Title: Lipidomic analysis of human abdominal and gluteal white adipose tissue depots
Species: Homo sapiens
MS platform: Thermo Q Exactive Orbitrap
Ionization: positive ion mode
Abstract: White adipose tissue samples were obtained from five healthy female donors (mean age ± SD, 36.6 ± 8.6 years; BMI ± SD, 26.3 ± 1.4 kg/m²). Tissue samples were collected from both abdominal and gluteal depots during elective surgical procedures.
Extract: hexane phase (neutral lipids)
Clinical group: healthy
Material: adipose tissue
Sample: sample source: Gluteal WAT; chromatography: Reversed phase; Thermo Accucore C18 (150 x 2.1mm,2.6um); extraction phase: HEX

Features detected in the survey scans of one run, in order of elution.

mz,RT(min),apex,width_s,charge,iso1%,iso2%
365.2779,32.62,3.2e5,13,-,-,-
392.9376,32.62,3.0e5,16,-,-,-
732.8749,32.62,3.0e5,13,-,-,-
923.8168,32.62,2.9e5,11,-,-,-
991.8050,32.62,2.8e5,11,-,-,-
610.9158,32.62,2.6e5,11,-,-,-
406.9534,32.62,2.5e5,13,-,-,-
800.8628,32.62,2.4e5,11,-,-,-
304.1549,32.62,2.1e5,117,-,-,-
678.9034,32.62,2.1e5,13,-,-,-
868.8530,32.62,1.7e5,11,-,-,-
261.1109,32.62,1.6e5,253,-,-,-
479.2629,32.62,1.6e5,232,-,-,-
457.2768,32.62,1.4e5,61,-,-,-
315.1786,32.62,1.4e5,16,-,-,-
294.2411,32.62,1.4e5,74,-,-,-
271.1893,32.62,1.3e5,210,-,-,-
289.1784,32.62,1.3e5,269,-,-,-
600.8855,32.62,1.2e5,16,-,-,-
623.3051,32.62,9.6e4,34,-,-,-
446.8886,32.67,1.3e6,11,-,-,-
378.9009,32.67,1.1e6,11,-,-,-
514.8764,32.67,8.8e5,11,-,-,-
582.8636,32.67,7.8e5,11,-,-,-
650.8512,32.67,6.8e5,11,-,-,-
718.8388,32.67,5.5e5,11,-,-,-
351.1000,32.67,5.0e5,21,1,15,-
786.8261,32.67,4.8e5,11,-,-,-
854.8138,32.67,4.0e5,11,-,-,-
912.7829,32.67,3.4e5,13,-,-,-
880.8211,32.67,2.3e5,11,-,-,-
807.8232,32.67,2.0e5,11,-,-,-
257.1366,32.67,1.8e5,35,-,-,-
560.8730,32.67,1.4e5,27,-,-,-
317.1156,32.67,1.3e5,178,-,-,-
261.1314,32.67,1.1e5,19,-,-,-
300.8960,32.71,1.3e6,13,-,-,-
436.8714,32.71,1.1e6,16,-,-,-
368.8835,32.71,1.1e6,16,-,-,-
504.8593,32.71,9.4e5,13,-,-,-
572.8468,32.71,7.5e5,13,-,-,-
640.8343,32.71,6.2e5,13,-,-,-
708.8217,32.71,4.9e5,13,-,-,-
776.8089,32.71,4.3e5,13,-,-,-
844.7961,32.71,4.0e5,13,-,-,-
272.9451,32.71,3.3e5,27,-,-,-
408.9205,32.71,2.2e5,21,-,-,-
399.1789,32.71,2.2e5,19,-,-,-
340.9323,32.71,1.7e5,29,-,-,-
612.8830,32.71,1.5e5,16,-,-,-
257.1475,32.71,1.3e5,13,-,-,-
452.8455,32.71,1.2e5,16,-,-,-
316.8700,32.71,1.2e5,19,-,-,-
384.8577,32.71,1.1e5,16,-,-,-
588.8205,32.71,1.0e5,13,-,-,-
476.9081,32.76,1.6e5,32,-,-,-
544.8958,32.76,1.5e5,19,-,-,-
292.1720,32.76,1.2e5,16,-,-,-
680.8697,32.76,9.9e4,16,-,-,-
314.0982,32.76,9.6e4,11,-,-,-
748.8573,32.76,8.6e4,13,-,-,-
258.1109,32.76,6.8e4,16,-,-,-
714.7788,32.80,1.0e5,13,-,-,-
442.8281,32.84,2.4e5,19,-,-,-
510.8161,32.84,1.8e5,16,-,-,-
578.8036,32.84,1.5e5,16,-,-,-
550.8529,32.84,1.4e5,19,-,-,-
646.7898,32.84,1.0e5,13,-,-,-
252.1602,32.84,8.7e4,33,-,-,-
686.8269,32.84,6.6e4,11,-,-,-
696.8475,32.84,5.4e4,11,-,-,-
255.0638,32.84,4.4e4,16,-,-,-
290.8674,32.84,4.1e4,11,-,-,-
306.8526,32.89,4.2e5,19,-,-,-
374.8402,32.89,2.5e5,19,-,-,-
492.8858,32.89,1.4e5,22,-,-,-
414.8776,32.89,1.3e5,19,-,-,-
482.8655,32.89,1.1e5,16,-,-,-
254.1394,32.89,1.0e5,54,-,-,-
448.7847,32.89,8.7e4,11,-,-,-
516.7726,32.89,7.3e4,11,-,-,-
578.8703,32.89,6.8e4,22,-,-,-
601.0506,32.89,6.8e4,57,-,-,-
629.4010,32.89,6.6e4,24,-,-,-
322.8265,32.89,6.3e4,13,-,-,-
488.8225,32.89,6.1e4,11,-,-,-
602.9847,32.89,5.8e4,13,-,-,-
664.8226,32.89,5.8e4,16,-,-,-
620.7965,32.89,5.7e4,13,-,-,-
611.7898,32.89,5.6e4,16,-,-,-
647.2111,32.89,5.5e4,33,-,-,-
844.7396,32.89,4.6e4,13,-,-,-
837.7752,32.89,4.4e4,13,-,-,-
571.5326,32.89,3.9e4,19,-,-,-
284.8706,32.93,3.0e5,24,-,-,-
424.8981,32.93,2.0e5,22,-,-,-
498.8425,32.93,1.5e5,19,-,-,-
346.8894,32.93,1.5e5,22,-,-,-
404.8205,32.93,1.3e5,19,-,-,-
352.8460,32.93,1.1e5,19,-,-,-
566.8301,32.93,1.1e5,16,-,-,-
426.8025,32.93,1.1e5,16,-,-,-
634.8174,32.93,8.6e4,13,-,-,-
420.8345,32.93,7.9e4,13,-,-,-
673.4269,32.93,7.0e4,44,-,-,-
572.7867,32.93,6.9e4,14,-,-,-
622.8964,32.93,6.8e4,27,3,83,-
615.7258,32.93,6.5e4,68,-,-,-
647.0109,32.93,6.3e4,30,-,-,-
708.6473,32.93,5.5e4,36,-,-,-
726.2580,32.93,5.0e4,54,-,-,-
700.2438,32.93,4.6e4,19,-,-,-
311.1861,32.93,3.5e4,71,-,-,-
262.8887,32.98,2.4e5,30,-,-,-
430.8547,32.98,2.0e5,22,-,-,-
278.9016,32.98,1.4e5,27,-,-,-
436.8111,32.98,1.4e5,25,-,-,-
382.8382,32.98,1.2e5,22,-,-,-
504.7990,32.98,9.3e4,19,-,-,-
630.2338,32.98,7.6e4,57,-,-,-
664.6211,32.98,6.4e4,27,-,-,-
717.6532,32.98,6.2e4,41,-,-,-
615.5584,32.98,6.1e4,92,-,-,-
630.4015,32.98,5.8e4,81,-,-,-
638.2055,32.98,5.7e4,33,-,-,-
682.2317,32.98,5.5e4,52,-,-,-
510.7552,32.98,5.3e4,14,-,-,-
691.4381,32.98,5.2e4,27,-,-,-
270.9717,32.98,5.1e4,33,-,-,-
691.0369,32.98,5.0e4,27,-,-,-
538.8791,32.98,4.9e4,19,-,-,-
673.6272,32.98,4.8e4,41,-,-,-
612.8232,32.98,4.7e4,16,-,-,-
735.0632,32.98,4.4e4,41,-,-,-
593.3789,32.98,4.4e4,71,3,140,-
708.8483,32.98,4.4e4,41,-,-,-
717.4531,32.98,4.0e4,38,-,-,-
300.8446,32.98,3.8e4,11,-,-,-
284.2228,32.98,3.7e4,89,-,-,-
699.6423,32.98,3.3e4,19,-,-,-
368.8232,33.02,2.0e5,33,-,-,-
476.8488,33.02,8.0e4,27,-,-,-
593.5457,33.02,7.4e4,30,-,-,-
470.8920,33.02,6.9e4,25,-,-,-
699.8419,33.02,6.2e4,44,-,-,-
544.8360,33.02,6.0e4,16,-,-,-
628.8008,33.02,5.6e4,16,-,-,-
330.8636,33.02,5.5e4,27,-,-,-
600.7153,33.02,3.8e4,22,-,-,-
667.2569,33.02,3.5e4,33,-,-,-
420.7846,33.07,8.5e4,30,-,-,-
682.4323,33.07,6.6e4,46,-,-,-
655.8163,33.07,5.8e4,33,-,-,-
482.8054,33.07,5.0e4,19,-,-,-
571.7000,33.07,5.0e4,22,-,-,-
566.7698,33.07,4.8e4,25,-,-,-
378.8409,33.07,4.7e4,44,-,-,-
691.2376,33.07,4.6e4,38,-,-,-
726.4587,33.07,4.5e4,57,-,-,-
859.2879,33.07,3.9e4,22,-,-,-
447.8451,33.07,3.6e4,11,-,-,-
384.7971,33.07,3.3e4,19,-,-,-
346.8412,33.12,1.1e5,41,-,-,-
402.9036,33.12,1.0e5,57,-,-,-
498.7822,33.12,6.5e4,57,-,-,-
408.8608,33.12,6.2e4,33,-,-,-
326.9859,33.12,5.5e4,65,-,-,-
608.2208,33.12,5.3e4,62,-,-,-
414.8175,33.12,3.8e4,19,-,-,-
341.8623,33.12,3.4e4,19,-,-,-
696.4403,33.12,3.1e4,19,-,-,-
398.8027,33.16,6.5e4,41,-,-,-
623.0630,33.16,5.5e4,76,-,-,-
637.9060,33.16,4.8e4,46,-,-,-
381.8994,33.16,4.6e4,36,-,-,-
417.8479,33.16,4.5e4,22,-,-,-
593.8800,33.16,4.4e4,25,-,-,-
615.3917,33.16,4.3e4,36,-,-,-
606.8066,33.16,3.8e4,14,-,-,-
310.8531,33.16,3.7e4,22,-,-,-
586.4342,33.16,3.5e4,71,-,-,-
538.8153,33.21,4.8e4,105,-,-,-
266.9280,33.21,3.7e4,44,-,-,-
430.7940,33.25,1.1e5,52,-,-,-
334.9157,33.25,1.0e5,79,-,-,-
735.2640,33.25,6.9e4,30,-,-,-
532.8624,33.25,5.4e4,62,-,-,-
313.9113,33.25,4.3e4,36,-,-,-
564.1949,33.25,4.0e4,25,-,-,-
400.9299,33.25,3.3e4,22,-,-,-
403.8329,33.30,5.9e4,68,-,-,-
652.2470,33.30,5.7e4,57,3,69,-
338.9118,33.30,5.4e4,84,-,-,-
608.5555,33.30,4.8e4,38,-,-,-
601.2177,33.30,4.7e4,41,-,-,-
279.0330,33.30,4.1e4,68,-,-,-
630.0671,33.30,4.0e4,25,-,-,-
285.1704,33.30,3.9e4,108,-,-,-
475.3838,33.30,3.8e4,46,-,-,-
666.9222,33.30,3.8e4,27,-,-,-
743.8690,33.30,3.5e4,27,-,-,-
628.7400,33.30,3.3e4,24,-,-,-
300.2623,33.30,2.9e4,30,-,-,-
300.0249,33.35,6.5e4,57,-,-,-
768.6351,33.35,3.4e4,121,-,-,-
622.7290,33.35,3.0e4,11,-,-,-
586.3758,33.39,5.4e4,54,-,-,-
637.4050,33.39,5.0e4,38,3,111,-
486.8086,33.39,4.4e4,59,-,-,-
571.5327,33.39,3.8e4,13,-,-,-
316.9293,33.39,3.5e4,22,-,-,-
315.9087,33.39,3.4e4,30,-,-,-
260.0020,33.39,3.2e4,49,-,-,-
354.2731,33.39,3.0e4,49,-,-,-
464.8745,33.44,7.3e4,70,-,-,-
292.9428,33.44,5.7e4,73,-,-,-
645.0764,33.44,5.4e4,52,-,-,-
376.8719,33.44,4.1e4,41,-,-,-
314.2416,33.44,3.3e4,38,-,-,-
780.6358,33.44,3.1e4,32,-,-,-
307.9548,33.48,5.2e4,70,-,-,-
445.9608,33.48,4.1e4,83,-,-,-
284.9388,33.48,4.0e4,51,-,-,-
280.9939,33.48,3.6e4,49,-,-,-
527.8343,33.48,3.3e4,35,-,-,-
335.0334,33.48,3.1e4,41,-,-,-
838.7502,33.53,3.1e4,41,-,-,-
360.2389,33.53,3.1e4,36,-,-,-
667.0897,33.57,4.7e4,44,-,-,-
456.9443,33.57,4.5e4,54,-,-,-
459.8477,33.57,3.6e4,30,-,-,-
496.8229,33.57,3.4e4,13,-,-,-
348.9201,33.62,5.3e4,97,-,-,-
419.2484,33.62,4.5e4,108,-,-,-
357.9559,33.62,4.2e4,41,-,-,-
436.9295,33.62,3.6e4,35,-,-,-
313.2580,33.62,3.2e4,32,-,-,-
272.2308,33.62,3.1e4,51,-,-,-
416.3026,33.62,2.8e4,22,-,-,-
370.9156,33.66,4.0e4,57,-,-,-
347.8995,33.66,3.9e4,83,-,-,-
614.5036,33.66,3.8e4,110,-,-,-
519.9047,33.66,3.1e4,30,-,-,-
740.6048,33.66,3.1e4,33,-,-,-
708.6466,33.71,3.7e4,19,-,-,-
836.7362,33.71,3.1e4,51,-,-,-
624.5208,33.71,3.0e4,27,-,-,-
644.9093,33.75,5.3e4,71,3,87,-
542.8234,33.75,4.3e4,65,-,-,-
310.2234,33.75,4.2e4,49,-,-,-
546.8659,33.75,4.0e4,54,-,-,-
530.3720,33.75,4.0e4,100,-,-,-
316.1551,33.75,3.9e4,73,-,-,-
696.4403,33.75,3.2e4,24,-,-,-
540.9096,33.75,3.1e4,30,-,-,-
490.4131,33.79,3.4e4,60,-,-,-
292.9864,33.79,3.3e4,59,-,-,-
396.3678,33.79,3.1e4,56,-,-,-
263.2013,33.79,3.1e4,32,-,-,-
314.1967,33.79,2.7e4,16,-,-,-
301.1647,33.89,3.0e4,38,-,-,-
593.5456,33.93,4.0e4,27,-,-,-
359.9533,33.97,3.6e4,43,-,-,-
600.4502,33.97,3.2e4,59,-,-,-
357.3008,33.97,3.1e4,24,-,-,-
496.8238,33.97,3.0e4,16,-,-,-
678.7976,34.02,4.5e4,80,-,-,-
314.2412,34.02,3.0e4,13,-,-,-
358.2956,34.06,3.5e4,43,-,-,-
825.7752,34.06,3.2e4,48,-,-,-
300.2623,34.06,2.8e4,21,-,-,-
313.9616,34.11,3.8e4,67,-,-,-
313.2016,34.11,3.7e4,70,-,-,-
577.8041,34.11,3.1e4,45,-,-,-
410.9512,34.15,4.3e4,70,-,-,-
475.3835,34.15,3.9e4,40,-,-,-
637.7378,34.20,5.0e4,61,-,-,-
433.8982,34.20,3.6e4,30,-,-,-
351.8965,34.20,3.1e4,29,-,-,-
360.2388,34.24,3.6e4,48,-,-,-
740.6048,34.24,2.8e4,19,-,-,-
666.9217,34.29,3.4e4,21,-,-,-
413.2671,34.29,3.3e4,56,-,-,-
727.6292,34.29,3.2e4,24,-,-,-
656.5119,34.29,3.1e4,32,-,-,-
360.2753,34.33,3.7e4,92,-,-,-
374.2546,34.33,3.4e4,64,-,-,-
682.5634,34.38,3.7e4,13,-,-,-
898.7886,34.38,3.3e4,35,-,-,-
367.2485,34.38,3.3e4,16,-,-,-
776.6423,34.38,2.8e4,43,-,-,-
659.7520,34.46,4.0e4,27,-,-,-
633.8174,34.46,3.4e4,51,-,-,-
470.8229,34.46,3.3e4,40,-,-,-
392.2887,34.46,3.2e4,24,-,-,-
624.5206,34.46,2.9e4,16,-,-,-
593.3784,34.51,4.0e4,32,-,-,-
504.3548,34.51,3.6e4,69,-,-,-
373.2761,34.51,3.2e4,21,-,-,-
644.9090,34.55,4.2e4,24,-,-,-
623.0624,34.55,4.2e4,27,-,-,-
314.2413,34.55,3.1e4,27,-,-,-
780.6368,34.60,3.3e4,24,-,-,-
269.1388,34.60,3.3e4,83,-,-,-
493.8290,34.60,2.9e4,13,-,-,-
404.2652,34.69,2.9e4,19,-,-,-
318.1918,34.69,2.8e4,11,-,-,-
314.1969,34.69,2.7e4,21,-,-,-
